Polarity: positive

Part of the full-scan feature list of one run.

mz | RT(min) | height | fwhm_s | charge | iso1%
262.160 | 3.34 | 3.7e4 | 2 | 1 | 18
280.170 | 3.34 | 2.3e4 | 2 | 1 | 18
387.137 | 3.42 | 1.5e5 | 2 | 1 | 17
991.248 | 3.42 | 2.5e4 | 3 | - | -
842.599 | 3.44 | 2.5e4 | 2 | - | -
401.152 | 3.44 | 4.2e4 | 2 | 1 | 21
214.920 | 3.52 | 8.6e5 | 1 | 1 | 4
84.960 | 3.52 | 7.4e5 | 1 | - | -
241.982 | 3.52 | 2.7e4 | 2 | - | -
218.212 | 3.55 | 7.5e4 | 2 | 1 | 11
359.142 | 3.57 | 4.7e5 | 2 | 1 | 17
381.126 | 3.57 | 3.4e4 | 2 | 1 | 17
373.159 | 3.60 | 5.7e5 | 2 | 1 | 15
695.883 | 3.60 | 5.1e4 | 2 | 2 | 74
476.908 | 3.60 | 2.8e4 | 2 | 3 | 73
706.872 | 3.60 | 2.4e4 | 2 | 2 | 80
233.077 | 3.62 | 6.3e4 | 3 | 1 | 10
337.229 | 3.75 | 3.4e4 | 2 | 1 | 20
387.137 | 3.83 | 3.9e4 | 2 | 1 | 18
401.156 | 3.91 | 1.5e6 | 2 | 1 | 17
401.357 | 3.91 | 7.5e4 | 2 | 1 | 17
760.584 | 3.94 | 2.4e4 | 22 | 1 | 39
415.169 | 3.95 | 1.9e6 | 2 | 1 | 17
415.378 | 3.95 | 8.3e4 | 2 | 1 | 18
415.536 | 3.95 | 2.9e4 | 2 | - | -
214.920 | 4.01 | 8.8e5 | 1 | - | -
84.960 | 4.01 | 8.0e5 | 1 | - | -
471.183 | 4.21 | 2.8e4 | 2 | 1 | 17
264.174 | 4.25 | 1.0e6 | 2 | - | -
233.134 | 4.25 | 1.3e5 | 2 | 1 | 16
191.086 | 4.25 | 2.7e4 | 2 | 1 | 21
246.244 | 4.27 | 1.3e5 | 2 | - | -
435.167 | 4.27 | 1.3e5 | 3 | 1 | 16
187.127 | 4.27 | 6.3e4 | 3 | 1 | 9
278.191 | 4.30 | 1.1e5 | 2 | 1 | 17
261.110 | 4.32 | 3.4e4 | 3 | 1 | 14
277.042 | 4.36 | 6.0e5 | 2 | 1 | 9
356.016 | 4.36 | 1.5e5 | 3 | 1 | 10
187.516 | 4.36 | 1.4e5 | 3 | 2 | 12
299.023 | 4.36 | 8.9e4 | 2 | 1 | 8
374.025 | 4.36 | 8.8e4 | 3 | 1 | 10
178.512 | 4.36 | 6.8e4 | 3 | 2 | 12
296.015 | 4.36 | 5.3e4 | 2 | 2 | 18
191.987 | 4.36 | 5.0e4 | 2 | 1 | 6
188.515 | 4.36 | 4.9e4 | 3 | 2 | 13
196.521 | 4.36 | 4.0e4 | 3 | 2 | 14
591.022 | 4.36 | 3.8e4 | 2 | 1 | 23
297.016 | 4.36 | 3.6e4 | 2 | 1 | 30
152.026 | 4.36 | 3.1e4 | 2 | 1 | 9
305.019 | 4.36 | 2.9e4 | 2 | 2 | 23
179.514 | 4.36 | 2.3e4 | 2 | - | -
261.110 | 4.40 | 9.5e4 | 3 | 1 | 11
214.920 | 4.51 | 8.5e5 | 1 | 1 | 4
84.960 | 4.51 | 7.6e5 | 1 | - | -
298.046 | 4.51 | 3.5e4 | 2 | - | -
158.154 | 4.66 | 8.7e4 | 3 | 1 | 8
225.195 | 4.71 | 4.0e4 | 2 | - | -
130.966 | 4.82 | 2.3e4 | 193 | - | -
97.992 | 4.84 | 3.8e4 | 120 | - | -
274.276 | 4.90 | 4.0e5 | 3 | 1 | 14
299.183 | 4.90 | 2.8e4 | 3 | 1 | 13
230.246 | 4.92 | 4.4e4 | 3 | 1 | 15
290.269 | 4.95 | 7.3e4 | 2 | 1 | 14
616.177 | 4.97 | 6.1e4 | 3 | 1 | 32
214.920 | 5.01 | 6.9e5 | 1 | 1 | 4
84.960 | 5.01 | 6.0e5 | 1 | - | -
200.238 | 5.06 | 3.5e4 | 2 | 1 | 12
125.987 | 5.07 | 1.8e5 | 90 | - | -
142.976 | 5.08 | 3.0e4 | 115 | - | -
288.291 | 5.09 | 4.4e4 | 2 | 1 | 17
215.158 | 5.10 | 2.9e4 | 3 | - | -
491.229 | 5.11 | 3.2e4 | 2 | 1 | 20
242.285 | 5.12 | 1.9e5 | 2 | 1 | 13
387.322 | 5.33 | 3.5e4 | 3 | 1 | 20
459.245 | 5.45 | 7.9e5 | 3 | 1 | 19
475.221 | 5.45 | 1.6e5 | 3 | 1 | 18
459.465 | 5.45 | 3.8e4 | 2 | - | -
238.112 | 5.45 | 3.0e4 | 3 | 2 | 23
413.338 | 5.49 | 5.1e4 | 2 | 1 | 22
302.305 | 5.50 | 3.4e4 | 3 | 1 | 18
214.920 | 5.51 | 7.7e5 | 1 | 1 | 4
84.960 | 5.51 | 6.6e5 | 1 | - | -
298.045 | 5.51 | 2.5e4 | 2 | - | -
318.301 | 5.53 | 2.4e4 | 4 | 1 | 17
354.284 | 5.61 | 8.5e4 | 3 | 1 | 15
359.239 | 5.61 | 6.5e4 | 3 | 1 | 14
468.310 | 5.62 | 2.3e5 | 2 | 1 | 17
337.105 | 5.62 | 8.3e4 | 3 | 1 | 17
253.633 | 5.62 | 3.7e4 | 3 | 2 | 23
104.107 | 5.62 | 3.6e4 | 3 | 1 | 5
494.322 | 5.68 | 3.8e4 | 4 | 1 | 22
228.270 | 5.69 | 3.0e4 | 2 | 1 | 14
284.292 | 5.72 | 3.0e4 | 3 | 1 | 15
282.281 | 5.73 | 7.6e5 | 3 | 1 | 15
300.291 | 5.73 | 6.6e4 | 3 | 1 | 16
322.271 | 5.73 | 2.5e4 | 3 | 1 | 18
289.143 | 5.74 | 4.9e4 | 3 | 1 | 12
452.278 | 5.77 | 5.4e4 | 2 | 1 | 17
494.326 | 5.80 | 7.4e5 | 3 | 1 | 17
516.307 | 5.80 | 5.4e4 | 3 | 1 | 20
494.551 | 5.80 | 2.9e4 | 2 | - | -
266.638 | 5.81 | 1.1e5 | 5 | 2 | 24
372.309 | 5.82 | 1.2e5 | 3 | 1 | 16
255.193 | 5.82 | 2.7e4 | 3 | - | -
299.221 | 5.84 | 1.3e5 | 3 | 1 | 12
343.245 | 5.85 | 3.2e4 | 3 | 1 | 15
302.305 | 5.87 | 6.9e4 | 3 | 1 | 17
520.341 | 5.91 | 1.5e5 | 3 | 1 | 21
279.647 | 5.91 | 3.3e4 | 3 | 2 | 28
544.338 | 5.92 | 2.9e4 | 3 | 1 | 24
482.323 | 5.96 | 9.0e4 | 3 | 1 | 20
526.291 | 5.97 | 4.3e4 | 3 | 1 | 22
398.325 | 5.98 | 7.1e4 | 4 | 1 | 21
568.338 | 5.98 | 1.0e5 | 3 | 1 | 25
303.648 | 5.98 | 2.5e4 | 2 | 2 | 31
478.294 | 5.99 | 2.0e5 | 3 | 1 | 18
502.293 | 5.99 | 9.5e4 | 3 | 1 | 20
214.920 | 6.01 | 8.6e5 | 1 | 1 | 4
84.960 | 6.01 | 7.4e5 | 1 | - | -
542.319 | 6.02 | 5.1e5 | 2 | 1 | 20
544.338 | 6.02 | 3.1e5 | 3 | 1 | 23
566.319 | 6.02 | 4.7e4 | 2 | 1 | 22
520.341 | 6.02 | 2.5e6 | 3 | 1 | 22
279.650 | 6.02 | 3.7e5 | 3 | 2 | 23
104.108 | 6.02 | 1.1e5 | 4 | 1 | 4
520.570 | 6.02 | 1.1e5 | 3 | 1 | 18
604.293 | 6.02 | 6.7e4 | 3 | 1 | 25
291.646 | 6.02 | 4.6e4 | 3 | 2 | 27
520.752 | 6.02 | 4.0e4 | 2 | 1 | 13
539.313 | 6.02 | 3.1e4 | 2 | 2 | 54
271.660 | 6.02 | 3.1e4 | 2 | 2 | 40
321.624 | 6.02 | 3.0e4 | 3 | 2 | 31
448.343 | 6.11 | 4.1e4 | 3 | 1 | 24
424.342 | 6.13 | 1.6e5 | 3 | 1 | 21
508.341 | 6.13 | 5.1e4 | 3 | 1 | 21
454.291 | 6.14 | 3.4e4 | 3 | 1 | 18
313.272 | 6.14 | 2.4e4 | 3 | 1 | 18
570.353 | 6.15 | 3.1e4 | 3 | 1 | 26
279.233 | 6.16 | 2.7e4 | 4 | - | -
462.298 | 6.16 | 3.1e4 | 3 | 1 | 19
496.339 | 6.17 | 1.2e6 | 3 | 1 | 16
518.322 | 6.17 | 1.8e5 | 2 | 1 | 18
267.648 | 6.17 | 1.5e5 | 3 | 2 | 23
104.108 | 6.17 | 6.9e4 | 4 | 1 | 4
496.567 | 6.17 | 4.8e4 | 3 | 1 | 5
580.292 | 6.17 | 3.8e4 | 3 | 1 | 25
124.087 | 6.23 | 2.9e4 | 66 | - | -
546.353 | 6.26 | 8.9e4 | 3 | 1 | 23
269.210 | 6.26 | 1.4e5 | 2 | 1 | 12
752.512 | 6.26 | 6.0e4 | 3 | 1 | 33
313.236 | 6.27 | 5.2e5 | 2 | 1 | 12
291.255 | 6.27 | 4.0e4 | 2 | 1 | 16
708.487 | 6.28 | 1.5e5 | 3 | 1 | 30
476.274 | 6.28 | 8.7e4 | 3 | 1 | 18
246.623 | 6.28 | 8.2e4 | 3 | 2 | 20
357.260 | 6.28 | 6.7e4 | 3 | 1 | 17
492.240 | 6.28 | 5.6e4 | 2 | 1 | 18
454.509 | 6.28 | 4.8e4 | 2 | 1 | 3
335.278 | 6.28 | 4.2e4 | 3 | - | -
449.197 | 6.28 | 4.0e4 | 3 | 1 | 17
454.295 | 6.28 | 1.1e6 | 3 | 1 | 15
436.282 | 6.28 | 8.0e4 | 3 | 1 | 17
713.441 | 6.28 | 2.8e4 | 3 | 1 | 31
664.462 | 6.29 | 2.2e5 | 3 | 1 | 28
494.290 | 6.29 | 9.8e4 | 2 | 2 | 47
669.418 | 6.30 | 5.0e4 | 3 | 1 | 29
267.648 | 6.31 | 1.4e6 | 4 | 2 | 23
280.174 | 6.31 | 3.2e4 | 3 | - | -
496.345 | 6.31 | 5.7e6 | 3 | - | -
497.344 | 6.31 | 3.1e6 | 3 | 1 | 16
518.322 | 6.31 | 2.0e6 | 4 | 1 | 19
515.313 | 6.31 | 7.4e5 | 3 | 2 | 49
496.567 | 6.31 | 6.9e5 | 3 | 1 | 23
496.741 | 6.31 | 3.3e5 | 3 | 1 | 29
991.667 | 6.31 | 2.6e5 | 2 | 1 | 44
496.854 | 6.31 | 2.5e5 | 3 | - | -
580.292 | 6.31 | 2.4e5 | 4 | - | -
478.330 | 6.31 | 1.5e5 | 3 | 1 | 19
497.854 | 6.31 | 1.5e5 | 3 | - | -
762.976 | 6.31 | 1.4e5 | 2 | 2 | 81
497.963 | 6.31 | 1.1e5 | 3 | - | -
599.439 | 6.31 | 9.6e4 | 2 | 1 | 22
518.555 | 6.31 | 8.0e4 | 4 | - | -
507.322 | 6.31 | 7.6e4 | 3 | 2 | 59
276.654 | 6.31 | 7.5e4 | 4 | 2 | 26
526.300 | 6.31 | 4.6e4 | 3 | 2 | 54
496.969 | 6.31 | 4.4e4 | 3 | - | -
597.282 | 6.31 | 4.1e4 | 4 | - | -
356.529 | 6.31 | 3.7e4 | 3 | 3 | 52
765.979 | 6.31 | 3.4e4 | 3 | 2 | 91
184.074 | 6.31 | 3.4e4 | 4 | - | -
498.109 | 6.31 | 3.4e4 | 2 | - | -
267.943 | 6.31 | 2.9e4 | 3 | - | -
515.545 | 6.31 | 2.6e4 | 2 | - | -
524.298 | 6.31 | 2.5e4 | 3 | 2 | 33
534.291 | 6.32 | 1.5e5 | 3 | 1 | 18
459.250 | 6.32 | 9.0e4 | 4 | 1 | 17
625.390 | 6.32 | 6.5e4 | 3 | 1 | 26
620.435 | 6.32 | 3.0e5 | 4 | 1 | 25
480.310 | 6.32 | 5.2e4 | 3 | 1 | 20
